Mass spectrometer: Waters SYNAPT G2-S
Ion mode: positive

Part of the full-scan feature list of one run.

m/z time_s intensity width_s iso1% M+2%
564.260 609 7.1e2 3 - -
908.252 609 4.9e2 2 - -
669.345 610 5.5e2 17 - -
524.216 610 4.6e2 4 - -
480.208 610 4.6e2 4 - -
560.227 610 4.2e2 10 - -
433.157 610 7.5e2 12 - -
434.188 610 4.8e2 12 - -
572.230 610 4.7e2 5 - -
364.135 610 6.0e2 17 - -
409.178 610 5.2e2 3 - -
483.244 610 4.5e2 2 - -
270.140 611 5.8e2 10 - -
268.299 611 4.8e2 2 - -
528.356 611 6.9e2 5 50 -
400.135 611 6.3e2 5 - -
536.156 611 4.8e2 8 - -
505.224 611 4.5e2 5 - -
554.282 612 5.2e2 3 - -
416.146 612 5.1e2 3 - -
485.200 612 4.7e2 5 - -
599.293 612 8.5e2 5 - -
356.110 612 6.1e2 4 - -
648.281 612 5.3e2 7 - -
278.098 612 4.8e2 10 - -
670.335 612 4.3e2 2 - -
433.162 612 4.8e2 5 - -
486.181 612 4.7e2 8 - -
324.141 612 7.8e2 4 - -
560.220 613 5.6e2 1 - -
643.262 613 5.2e2 3 - -
603.260 613 4.9e2 1 - -
674.302 613 4.3e2 10 - -
523.233 613 4.4e2 4 - -
341.175 613 4.2e2 5 - -
696.354 614 7.7e2 25 51 -
277.113 614 4.6e2 3 - -
375.090 614 4.4e2 2 - -
581.284 614 7.2e2 4 - -
557.220 614 5.9e2 17 - -
576.264 614 5.4e2 2 - -
489.200 614 4.7e2 8 - -
599.225 614 4.6e2 6 - -
415.167 614 4.4e2 8 - -
324.146 614 8.2e2 10 35 -
908.252 615 7.2e2 1 - -
433.156 615 7.6e2 14 - -
444.177 615 6.3e2 2 - -
577.237 615 4.3e2 2 - -
908.230 615 7.1e2 5 - -
582.261 615 4.9e2 3 - -
280.092 615 4.7e2 2 - -
564.259 615 4.4e2 5 - -
241.266 616 5.8e2 7 - -
446.125 616 4.5e2 3 - -
517.168 616 4.4e2 3 - -
347.126 616 4.4e2 4 - -
485.199 616 6.8e2 5 - -
761.216 617 7.4e2 2 - -
297.139 617 4.3e2 15 - -
149.025 617 7.4e2 4 - -
572.222 617 6.0e2 2 - -
378.160 617 5.8e2 6 - -
449.193 617 4.9e2 2 - -
391.149 617 7.8e2 3 - -
674.304 617 6.4e2 7 - -
1054.274 617 5.2e2 3 78 -
272.090 617 6.4e2 4 - -
603.277 617 5.3e2 3 - -
363.153 617 4.4e2 8 - -
493.223 618 8.3e2 5 - -
625.323 618 7.1e2 6 - -
452.195 618 5.6e2 2 - -
462.183 618 6.1e2 3 - -
500.325 618 5.0e2 7 - -
669.346 618 4.9e2 10 - -
537.258 618 4.5e2 20 - -
275.102 618 4.5e2 8 - -
982.265 618 7.2e2 3 - -
401.259 619 5.2e2 2 - -
418.164 619 4.5e2 2 - -
254.118 619 4.4e2 4 - -
476.201 619 4.4e2 5 - -
304.081 619 4.4e2 7 - -
513.344 620 6.4e2 5 - -
397.136 620 5.4e2 8 - -
275.089 620 5.3e2 14 - -
430.158 620 5.3e2 6 - -
452.203 620 4.6e2 7 - -
268.295 620 5.6e2 11 - -
697.358 620 4.6e2 7 - -
588.198 620 4.5e2 2 - -
506.203 620 6.2e2 6 - -
462.201 620 5.4e2 5 - -
652.317 620 4.9e2 4 - -
483.248 620 5.6e2 10 - -
631.263 620 5.0e2 5 - -
491.211 620 4.8e2 5 - -
278.100 620 4.5e2 5 - -
290.101 620 4.5e2 5 - -
621.280 620 4.5e2 8 - -
435.167 623 6.3e2 6 - -
489.187 623 4.9e2 14 - -
485.193 623 4.7e2 4 - -
686.189 623 8.7e2 12 65 -
981.269 623 6.1e2 6 66 -
1054.278 623 5.9e2 8 - -
422.189 623 5.7e2 6 - -
159.075 623 5.1e2 4 - -
258.276 623 6.1e2 15 - -
295.124 623 5.7e2 17 - -
533.238 623 5.7e2 7 - -
328.116 623 4.3e2 14 - -
400.136 624 6.5e2 13 - -
378.159 624 6.1e2 2 - -
670.331 624 5.9e2 15 36 -
418.147 624 4.7e2 10 - -
1056.283 624 4.6e2 5 - -
242.280 624 5.9e2 29 - -
156.074 625 7.1e2 2 - -
761.211 625 7.1e2 5 - -
356.111 625 6.4e2 33 - -
524.218 625 5.7e2 3 - -
652.322 625 4.2e2 3 - -
545.248 625 4.2e2 4 48 -
361.137 625 5.1e2 1 - -
514.339 625 4.5e2 8 - -
489.178 625 4.3e2 2 - -
630.270 625 7.1e2 23 - -
347.129 625 4.8e2 2 - -
275.100 625 4.4e2 3 - -
186.056 625 8.5e2 3 - -
258.106 625 5.9e2 2 - -
983.257 625 5.0e2 11 - -
745.343 625 4.9e2 4 - -
674.313 625 4.6e2 5 - -
647.300 625 4.6e2 5 - -
980.271 626 6.6e2 4 - -
227.110 626 7.8e2 4 - -
374.337 626 5.1e2 6 - -
303.085 627 4.7e2 13 - -
718.335 627 5.6e2 5 - -
588.202 627 4.5e2 3 - -
506.270 627 4.3e2 3 - -
368.176 627 4.8e2 10 - -
577.245 627 6.4e2 6 - -
480.215 627 5.3e2 3 - -
277.114 627 4.4e2 6 - -
452.195 627 4.3e2 5 - -
834.214 628 6.4e2 4 - -
697.355 628 4.4e2 3 - -
363.156 628 4.2e2 4 - -
329.101 628 8.2e2 20 - -
453.183 628 4.3e2 3 - -
761.201 628 6.7e2 6 55 -
352.208 628 4.3e2 3 - -
554.284 629 5.7e2 4 - -
471.171 629 5.2e2 9 - -
309.005 629 4.4e2 3 - -
981.268 629 5.7e2 4 87 -
324.152 629 5.3e2 7 - -
767.391 629 5.2e2 17 - -
483.247 630 4.6e2 12 - -
835.230 630 6.9e2 7 - -
630.262 630 4.9e2 2 - -
422.188 630 7.6e2 5 - -
489.190 630 6.5e2 7 - -
581.282 630 5.8e2 3 - -
352.210 630 5.2e2 4 - -
1054.281 630 4.7e2 7 - -
674.306 631 5.4e2 14 - -
338.158 631 5.4e2 3 - -
752.223 631 6.5e2 7 - -
254.117 631 5.5e2 4 - -
718.335 631 4.7e2 8 - -
505.228 631 4.7e2 4 - -
84.044 632 6.2e2 4 - -
909.245 632 6.2e2 10 - -
378.159 632 5.2e2 6 - -
982.270 632 6.0e2 3 - -
335.336 632 4.5e2 4 - -
268.294 632 4.5e2 4 - -
304.080 632 4.4e2 11 - -
268.297 632 8.2e2 4 - -
734.315 632 4.2e2 11 - -
409.176 632 7.9e2 13 - -
130.048 632 5.3e2 4 - -
564.253 632 5.0e2 1 - -
648.280 632 4.7e2 3 - -
159.045 632 4.6e2 6 - -
285.330 632 4.2e2 22 - -
533.239 633 6.0e2 6 - -
599.295 633 5.3e2 6 - -
349.323 633 4.3e2 4 - -
275.089 633 6.3e2 1 - -
320.111 633 5.7e2 28 - -
328.117 633 4.9e2 3 - -
471.177 633 4.6e2 2 - -
643.261 633 4.5e2 4 - -
324.143 633 7.2e2 4 - -
341.177 633 4.6e2 12 - -
523.234 634 5.2e2 2 - -
556.237 634 6.0e2 6 - -
422.188 634 6.0e2 8 - -
156.960 634 6.3e2 5 - -
907.254 634 6.0e2 2 - -
374.336 634 5.1e2 2 - -
533.236 634 5.1e2 7 - -
320.114 634 5.0e2 1 - -
199.982 634 4.3e2 10 - -
361.135 634 4.3e2 4 - -
480.211 635 6.6e2 7 - -
409.170 635 4.7e2 4 - -
564.261 635 4.6e2 2 - -
621.280 635 4.2e2 10 - -
453.182 635 6.0e2 4 - -
485.198 635 5.8e2 14 - -
761.209 635 6.7e2 8 - -
252.120 635 4.4e2 3 - -
440.198 635 4.3e2 3 - -
557.219 635 6.6e2 10 - -
740.382 635 4.7e2 10 - -
347.129 635 4.4e2 4 - -
550.245 635 7.4e2 6 38 -
231.058 635 7.0e2 6 - -
439.212 635 5.3e2 7 - -
155.088 636 5.1e2 7 - -
751.230 637 7.7e2 3 - -
102.054 637 7.1e2 5 - -
275.091 637 5.4e2 7 - -
180.996 637 4.7e2 21 - -
162.074 638 6.8e2 3 - -
489.181 638 6.1e2 7 - -
603.267 639 6.9e2 4 - -
588.203 639 5.0e2 4 - -
767.392 640 4.9e2 11 - -
240.229 640 7.2e2 10 - -
983.255 642 5.4e2 4 - -
909.236 642 5.3e2 4 - -
486.188 642 4.5e2 7 - -
503.202 642 4.3e2 5 - -
576.270 643 4.7e2 2 - -
422.189 643 7.1e2 6 - -
630.274 643 6.5e2 4 - -
480.212 643 5.7e2 6 - -
324.152 643 5.5e2 5 - -
270.143 643 5.0e2 2 - -
670.327 643 4.6e2 11 - -
752.227 643 5.6e2 20 - -
652.320 643 4.3e2 6 - -
348.066 644 4.9e2 6 - -
596.191 644 4.8e2 2 - -
433.157 644 7.5e2 12 - -
374.139 644 4.4e2 3 - -
982.260 644 5.6e2 10 - -
507.212 644 4.9e2 17 - -
760.221 644 4.8e2 2 - -
550.245 644 8.0e2 5 - -
446.134 645 4.5e2 2 - -
835.225 645 7.7e2 5 46 -
214.248 645 5.3e2 2 - -
272.092 645 4.8e2 1 - -
328.117 645 4.5e2 8 - -
241.269 646 8.1e2 5 - -
674.313 646 6.0e2 5 - -
486.182 646 5.5e2 9 - -
290.103 646 4.8e2 1 - -
294.139 646 4.4e2 2 - -
517.162 646 6.6e2 3 - -
324.143 646 6.1e2 2 - -
304.082 646 5.3e2 3 - -
452.198 646 5.7e2 7 - -
480.213 646 5.2e2 3 - -
395.192 646 7.1e2 2 - -
550.239 646 5.5e2 2 - -
489.197 646 5.3e2 7 - -
397.135 647 6.4e2 3 - -
368.176 647 5.3e2 10 - -
410.175 648 4.3e2 2 - -
524.218 648 5.4e2 2 - -
149.024 648 8.6e2 4 - -
505.226 648 4.6e2 2 - -
980.255 649 5.5e2 3 - -
391.151 649 5.3e2 2 - -
462.185 649 8.5e2 10 - -
359.115 649 6.2e2 2 - -
242.280 649 6.2e2 8 - -
230.246 649 5.6e2 2 - -
507.208 649 4.6e2 6 - -
740.381 649 4.3e2 5 - -
320.113 649 4.2e2 2 - -
324.146 649 6.9e2 16 - -
515.209 649 5.9e2 19 - -
556.234 649 5.9e2 17 - -
486.184 649 5.4e2 16 - -
909.241 649 5.1e2 4 - -
181.084 649 4.3e2 3 - -
610.175 649 7.1e2 9 - -
201.049 649 5.2e2 5 - -
261.075 649 5.0e2 40 - -
612.174 649 4.3e2 6 - -
416.153 650 7.1e2 5 - -
183.037 650 5.6e2 4 - -
187.141 650 5.2e2 9 - -
686.186 650 7.6e2 8 - -
908.234 652 5.5e2 7 - -
533.239 653 4.3e2 8 - -
621.280 653 4.8e2 6 - -
719.315 653 4.5e2 7 - -
262.147 654 7.5e2 14 - -
297.142 654 4.2e2 4 - -
186.056 654 7.6e2 6 - -
648.279 654 5.6e2 7 - -
560.237 654 4.5e2 12 - -
489.185 654 7.5e2 2 - -
630.273 654 7.3e2 7 43 -
268.296 654 5.1e2 8 - -
319.127 655 7.8e2 8 - -
981.264 655 7.8e2 4 78 -
446.135 655 5.0e2 3 - -
611.175 655 4.6e2 13 - -
275.101 655 4.3e2 4 - -
395.191 655 8.8e2 2 - -
505.228 656 8.2e2 1 - -
364.137 656 6.2e2 4 - -
767.395 656 5.3e2 8 - -
489.186 656 5.2e2 5 - -
278.099 656 4.6e2 9 - -
1054.278 656 4.2e2 11 69 -
701.308 656 7.1e2 2 45 -
556.240 656 4.9e2 2 - -
687.188 656 5.1e2 2 - -
159.046 656 4.9e2 3 - -
391.164 656 4.3e2 2 - -
761.209 657 6.7e2 3 - -
631.267 657 4.9e2 8 - -
449.197 657 4.4e2 3 - -
578.247 657 4.2e2 8 - -
510.248 658 4.3e2 8 - -
551.246 658 4.2e2 4 - -
400.137 658 7.4e2 7 - -
523.236 658 4.4e2 2 - -
486.180 658 6.2e2 1 - -
1056.280 658 4.5e2 2 - -
202.177 658 4.5e2 3 - -
405.164 658 4.4e2 6 - -
630.269 658 7.8e2 18 - -
452.201 658 5.1e2 2 - -
361.136 658 4.9e2 21 - -
454.153 658 4.3e2 10 - -
352.209 658 5.0e2 4 - -
652.321 659 6.8e2 2 - -
471.169 659 6.0e2 3 - -
718.333 659 4.6e2 2 - -
610.175 659 7.7e2 5 - -
836.227 659 4.6e2 5 - -
338.140 659 4.5e2 10 - -
324.143 659 8.1e2 5 - -
982.270 659 5.6e2 2 - -
345.084 659 4.4e2 10 - -
489.202 659 4.2e2 6 - -
767.391 660 6.3e2 5 - -
506.205 660 5.8e2 2 - -
489.179 660 4.6e2 4 - -
306.308 660 6.2e2 3 - -
397.139 660 4.8e2 2 - -
359.115 660 4.7e2 6 - -
670.328 661 5.4e2 7 - -
533.237 661 5.4e2 2 - -
453.182 661 5.0e2 10 - -
741.365 661 4.6e2 5 - -
364.135 661 6.3e2 6 - -
206.991 661 5.9e2 7 - -
980.260 661 7.0e2 3 - -
446.121 662 4.5e2 2 - -
505.227 662 4.3e2 14 - -
361.132 662 5.6e2 3 - -
363.155 662 4.6e2 8 - -
378.158 664 6.7e2 3 - -
560.239 664 5.4e2 3 - -
172.040 664 4.2e2 7 - -
760.216 664 7.8e2 1 - -
462.188 664 5.8e2 1 - -
242.279 664 5.4e2 3 - -
272.091 664 5.4e2 7 - -
324.140 664 4.5e2 4 - -
158.949 664 4.3e2 7 - -
595.256 664 4.3e2 2 - -
439.137 664 4.2e2 8 - -
471.173 664 5.7e2 7 - -
333.140 664 4.8e2 6 - -
275.090 664 7.0e2 5 - -
761.207 664 6.9e2 11 63 -
156.959 664 6.0e2 8 - -
416.146 664 5.9e2 6 - -
433.155 664 5.9e2 4 - -
533.235 665 6.1e2 4 - -
557.216 665 6.0e2 5 - -
524.215 665 6.0e2 6 - -
674.305 665 7.6e2 17 - -
